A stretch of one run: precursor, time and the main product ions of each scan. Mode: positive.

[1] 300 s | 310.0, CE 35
177.2/0.06
202.0/0.09
203.2/0.03
204.0/0.18
208.1/0.04
209.1/0.06
211.2/0.03
239.9/0.03
244.0/0.29
245.1/0.10
246.1/0.54
247.1/0.07
267.9/0.59
281.9/1.00

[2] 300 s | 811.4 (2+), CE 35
308.2/0.04
456.2/0.03
666.1/0.23
666.9/0.03
680.2/0.92
722.7/0.22
727.7/0.08
736.4/1.00
737.0/0.77
787.8/0.16
788.5/0.17
793.1/0.11
794.0/0.06
801.6/0.06
994.4/0.06
995.4/0.03
1065.5/0.12
1066.4/0.06
1164.5/0.25
1165.5/0.15
1166.6/0.04
1221.6/0.11
1222.6/0.07

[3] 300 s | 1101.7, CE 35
339.2/0.08
372.2/0.03
391.3/0.05
485.3/0.24
486.3/0.05
514.1/0.03
536.0/0.04
598.4/0.04
607.3/0.13
632.2/0.04
647.3/0.34
664.6/0.03
665.3/1.00
745.3/0.07
834.2/0.03
891.3/0.08
892.4/0.07
970.5/0.07
988.3/0.05
1043.4/0.17
1073.4/0.03
1083.6/0.38

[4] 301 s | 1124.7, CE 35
994.6/0.05
995.6/0.07
1038.6/0.05
1065.6/0.59
1066.6/1.00
1096.7/0.03
1105.6/0.13
1106.6/0.27

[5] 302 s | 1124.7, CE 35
995.6/0.07
1038.6/0.04
1065.7/0.19
1066.6/1.00
1096.6/0.04
1106.5/0.32

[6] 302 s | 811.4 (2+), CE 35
665.9/0.09
666.5/0.07
679.7/0.29
680.5/0.28
722.3/0.08
723.0/0.10
727.7/0.06
736.6/1.00
737.4/0.16
788.1/0.21
788.9/0.04
793.4/0.12
801.7/0.07
994.5/0.04
1065.5/0.07
1066.4/0.03
1164.5/0.15
1165.5/0.10
1221.5/0.06
1222.5/0.04

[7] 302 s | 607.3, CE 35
363.3/0.10
395.2/1.00
396.2/0.04
492.7/0.09
532.8/0.09
550.0/0.03
550.9/0.03
583.9/0.04
591.1/0.03
607.6/0.04

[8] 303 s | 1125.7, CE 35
742.7/0.06
768.5/0.06
839.4/0.05
865.5/0.09
900.4/0.08
949.8/0.06
950.9/0.06
995.4/0.11
996.6/0.07
1023.6/0.06
1039.7/0.06
1049.0/0.10
1066.8/0.19
1067.5/1.00
1068.4/0.18
1069.3/0.07
1073.5/0.17
1076.0/0.11
1079.1/0.06
1102.1/0.04
1103.1/0.07
1107.7/0.21
1110.6/0.09

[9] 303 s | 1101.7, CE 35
485.3/0.13
579.6/0.06
607.4/0.47
619.4/0.05
629.5/0.07
647.4/0.30
665.0/0.88
821.6/0.36
909.0/0.19
970.6/0.46
1036.3/0.25
1039.9/0.13
1052.8/0.27
1063.8/0.35
1067.2/0.43
1083.7/0.19
1101.9/1.00

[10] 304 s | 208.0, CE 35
85.2/0.17
89.1/0.11
102.4/0.10
110.3/0.26
112.0/0.08
124.3/0.08
129.0/0.08
134.2/0.07
136.3/0.10
147.9/0.15
148.7/0.11
152.3/0.07
162.1/0.37
163.0/0.14
164.2/0.77
165.2/0.54
166.4/0.33
167.2/0.98
177.8/0.17
179.1/0.19
180.1/0.26
181.0/0.08
184.1/0.06
185.2/0.51
185.9/0.08
186.5/0.35
187.2/0.60
189.2/1.00
190.2/0.53
191.5/0.10
192.2/0.08
194.2/0.13
195.3/0.42
196.1/0.16
197.2/0.09
198.6/0.45

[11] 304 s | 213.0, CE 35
85.1/0.38
137.0/0.05
143.6/0.05
149.1/0.44
154.3/0.10
165.1/0.03
167.0/0.84
169.1/0.28
171.1/0.13
172.1/0.05
183.2/0.48
185.0/0.22
189.3/0.05
192.1/0.27
193.0/0.06
195.1/1.00
197.5/0.04
198.9/0.06
201.1/0.21
202.0/0.10
204.2/0.08
212.8/0.04

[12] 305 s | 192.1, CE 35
146.3/0.04
147.2/0.03
148.2/0.07
149.2/0.03
150.2/0.03
151.1/0.32
162.1/0.03
164.1/0.07
168.6/0.03
169.2/0.04
171.2/1.00
174.1/0.08
179.8/0.45
180.5/0.11
183.0/0.24
188.2/0.05
189.0/0.08
192.0/0.05

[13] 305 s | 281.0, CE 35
85.2/0.58
100.5/0.09
137.0/0.16
161.3/0.21
182.9/0.07
188.0/0.12
190.4/0.07
191.3/0.11
195.1/0.98
196.0/0.08
207.2/0.39
208.6/0.12
217.0/0.08
222.1/0.98
223.0/0.08
224.9/0.09
225.9/0.34
227.1/0.08
234.1/0.20
235.2/0.47
237.2/1.00
240.0/0.40
249.0/0.17
252.1/0.11
253.1/0.50
255.7/0.39
258.0/0.12
260.0/0.77
263.3/0.57
264.1/0.09
265.1/0.08
266.2/0.70
267.3/0.39
271.0/0.15
272.4/0.08
273.0/0.27

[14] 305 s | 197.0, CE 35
85.2/0.10
151.2/0.27
153.2/0.04
167.2/0.03
169.2/0.09
173.5/0.07
176.3/1.00
179.2/0.09
182.0/0.03
184.8/0.27
185.4/0.49
187.6/0.03
193.9/0.09
194.5/0.07

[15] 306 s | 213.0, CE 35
85.2/0.32
149.2/0.27
154.2/0.14
156.4/0.03
161.1/0.11
167.0/1.00
169.2/0.49
171.1/0.09
172.0/0.11
177.1/0.06
183.1/0.13
185.2/0.17
189.8/0.04
192.0/0.26
193.1/0.06
194.2/0.04
195.1/0.31
198.1/0.05
198.9/0.12
200.1/0.16
200.9/0.11
201.9/0.07
203.1/0.08
204.3/0.03
205.1/0.04
206.1/0.09
207.1/0.09

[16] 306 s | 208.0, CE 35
81.0/0.03
85.2/0.24
89.3/0.12
110.1/0.40
120.2/0.06
122.2/0.09
146.6/0.18
149.1/0.06
151.1/0.17
162.2/0.36
163.2/0.12
164.1/0.78
165.0/0.41
166.7/0.06
167.4/0.51
170.8/0.17
176.0/0.08
177.8/0.12
179.5/0.38
180.2/0.09
181.1/0.03
183.5/0.18
184.4/0.07
185.0/0.24
186.1/0.39
187.1/0.49
188.0/0.13
189.1/1.00
190.2/0.50
191.3/0.09
192.5/0.19
194.4/0.33
195.9/0.89
198.7/0.20
201.1/0.08
204.7/0.12

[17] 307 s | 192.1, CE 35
138.7/0.04
146.2/0.05
148.2/0.07
151.1/0.33
164.1/0.08
169.0/0.08
171.2/1.00
174.2/0.07
175.2/0.03
179.1/0.06
179.9/0.45
180.6/0.09
183.1/0.22
188.6/0.06

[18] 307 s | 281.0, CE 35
85.3/0.20
122.5/0.17
192.6/0.10
195.3/1.00
198.4/0.08
216.9/0.12
220.4/0.10
222.2/0.97
225.2/0.09
227.2/0.15
234.0/0.46
235.0/0.89
237.1/0.80
237.8/0.08
239.1/0.21
239.9/0.40
243.9/0.16
245.2/0.10
251.1/0.12
252.0/0.12
252.9/0.69
254.4/0.15
255.1/0.17
259.8/0.59
262.1/0.25
263.2/0.43
264.0/0.10
265.1/0.15
266.1/0.21
266.9/0.12
267.6/0.12
268.7/0.52
269.3/0.25
272.9/0.46
278.7/0.34
281.0/0.12

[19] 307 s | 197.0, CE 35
85.2/0.07
151.1/0.32
152.1/0.04
153.2/0.05
155.2/0.04
169.2/0.14
173.2/0.03
176.3/1.00
179.3/0.10
184.9/0.45
185.6/0.43
193.8/0.10
194.4/0.05

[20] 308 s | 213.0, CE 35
85.2/0.55
86.2/0.03
97.2/0.03
123.3/0.05
125.4/0.06
137.1/0.11
139.0/0.03
142.3/0.03
149.1/0.45
154.0/0.08
155.2/0.04
157.1/0.04
167.0/1.00
169.1/0.39
171.1/0.07
172.1/0.07
181.2/0.10
183.0/0.50
184.7/0.18
185.4/0.11
190.0/0.10
192.3/0.39
195.0/0.49
199.9/0.15
203.6/0.18
207.8/0.05
209.4/0.06
212.8/0.06

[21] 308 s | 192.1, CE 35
138.6/0.04
146.2/0.07
147.7/0.05
148.3/0.06
150.6/0.09
151.3/0.36
156.2/0.08
164.2/0.11
168.9/0.14
169.9/0.03
171.2/1.00
172.1/0.03
174.2/0.07
179.9/0.52
180.6/0.22
183.1/0.26
188.7/0.11
192.1/0.09

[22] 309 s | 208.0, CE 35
85.2/0.11
110.0/0.28
123.2/0.09
126.7/0.25
140.3/0.14
147.3/0.19
148.2/0.19
149.4/0.12
151.2/0.10
152.3/0.09
161.6/0.31
162.2/0.49
163.1/0.09
164.3/1.00
165.0/0.19
166.1/0.23
167.1/0.90
173.7/0.09
177.2/0.14
179.2/0.23
180.2/0.48
182.0/0.17
184.7/0.29
185.4/0.25
187.0/0.41
187.9/0.14
189.3/0.41
190.2/0.91
192.1/0.09
193.8/0.29
194.7/0.11
195.9/0.10
198.8/0.13
200.0/0.37
201.1/0.09
202.8/0.26

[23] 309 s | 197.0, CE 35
85.2/0.16
116.0/0.04
133.2/0.04
151.1/0.95
152.2/0.12
153.1/0.16
154.2/0.03
161.2/0.07
167.0/0.05
169.1/0.38
173.7/0.04
176.3/1.00
178.5/0.06
179.1/0.24
182.5/0.03
184.1/0.05
185.4/0.60
190.0/0.05
193.4/0.08
194.4/0.10

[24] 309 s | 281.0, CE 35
85.0/0.07
161.5/0.07
173.1/0.04
195.2/0.12
221.1/0.04
222.2/0.15
224.2/0.06
234.3/0.11
235.2/0.14
237.2/0.32
239.9/1.00
252.9/0.14
255.0/0.04
256.9/0.08
260.2/0.15
262.2/0.09
263.2/0.16
266.0/0.05
268.4/0.07
271.0/0.05
273.2/0.06
276.9/0.06

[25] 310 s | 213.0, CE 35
84.4/0.04
85.3/0.25
107.3/0.05
114.3/0.04
125.4/0.05
127.2/0.06
137.0/0.06
141.0/0.04
149.1/0.40
154.4/0.13
155.1/0.05
159.0/0.06
164.2/0.07
167.0/1.00
169.2/0.45
170.2/0.11
171.2/0.14
172.2/0.11
176.0/0.03
177.2/0.04
182.5/0.04
183.2/0.38
185.3/0.57
192.0/0.34
192.7/0.10
194.5/0.06
195.1/0.61
197.2/0.09
201.2/0.03
203.7/0.17

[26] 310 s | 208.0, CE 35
81.1/0.06
84.2/0.06
85.3/0.07
111.1/0.03
123.3/0.07
137.3/0.11
149.3/0.08
152.1/0.04
160.0/0.06
161.5/0.10
162.2/0.86
163.3/0.16
164.2/0.68
165.2/0.17
166.4/0.17
167.2/1.00
169.4/0.04
171.1/0.05
177.2/0.03
179.5/0.26
180.2/0.49
182.1/0.06
185.2/0.32
187.7/0.21
189.2/0.29
190.1/0.82
191.2/0.15
192.5/0.04
193.5/0.05
194.2/0.04
196.4/0.06
197.1/0.03
198.2/0.06
199.2/0.08
205.3/0.05
207.7/0.09

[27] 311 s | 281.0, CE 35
146.4/0.04
195.2/0.07
222.0/0.14
235.2/0.09
237.2/0.16
239.8/1.00
252.1/0.04
253.0/0.14
254.8/0.05
257.8/0.11
260.4/0.04
262.2/0.04
263.2/0.05
270.9/0.04

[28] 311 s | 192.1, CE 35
131.2/0.05
145.0/0.04
146.2/0.15
147.2/0.05
148.2/0.20
149.5/0.07
150.2/0.05
151.2/0.60
156.2/0.10
162.2/0.05
163.0/0.09
164.1/0.22
168.1/0.05
169.1/0.15
170.0/0.07
171.2/1.00
174.2/0.20
175.1/0.04
179.9/0.62
180.7/0.11
182.0/0.05
183.1/0.40
187.2/0.03
188.7/0.15
189.5/0.03
192.1/0.16

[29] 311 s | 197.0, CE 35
84.2/0.06
85.2/0.23
99.4/0.06
109.3/0.09
111.3/0.04
136.4/0.04
138.0/0.04
139.4/0.08
143.2/0.09
149.2/0.03
150.4/0.20
151.2/1.00
152.1/0.06
153.2/0.35
156.2/0.15
159.2/0.04
166.3/0.08
167.1/0.17
168.1/0.16
169.1/0.24
173.1/0.03
174.3/0.15
175.9/0.45
176.5/0.40
178.1/0.07
179.1/0.22
181.2/0.04
182.8/0.06
184.8/0.35
185.5/0.32
187.0/0.21
187.8/0.22
193.2/0.03
196.9/0.15

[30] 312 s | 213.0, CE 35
85.3/0.03
149.2/0.13
154.0/0.14
155.0/0.05
161.4/0.03
166.4/0.30
167.1/1.00
169.2/0.12
171.1/0.15
172.0/0.08
183.2/0.36
185.1/0.15
192.4/0.14
194.2/0.04
195.2/0.32
198.3/0.07
200.7/0.04
204.1/0.03
213.0/0.03

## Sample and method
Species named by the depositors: Arabidopsis thaliana
Mass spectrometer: LTQ-FT (Thermo Fisher Scientific)
Sample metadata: tissue: leaf; organism: Arabidopsis thaliana; isolate: KDRI2022_SE20_AT0001
Study: Arabidopsis thaliana leaf metabolite analysis for a software test
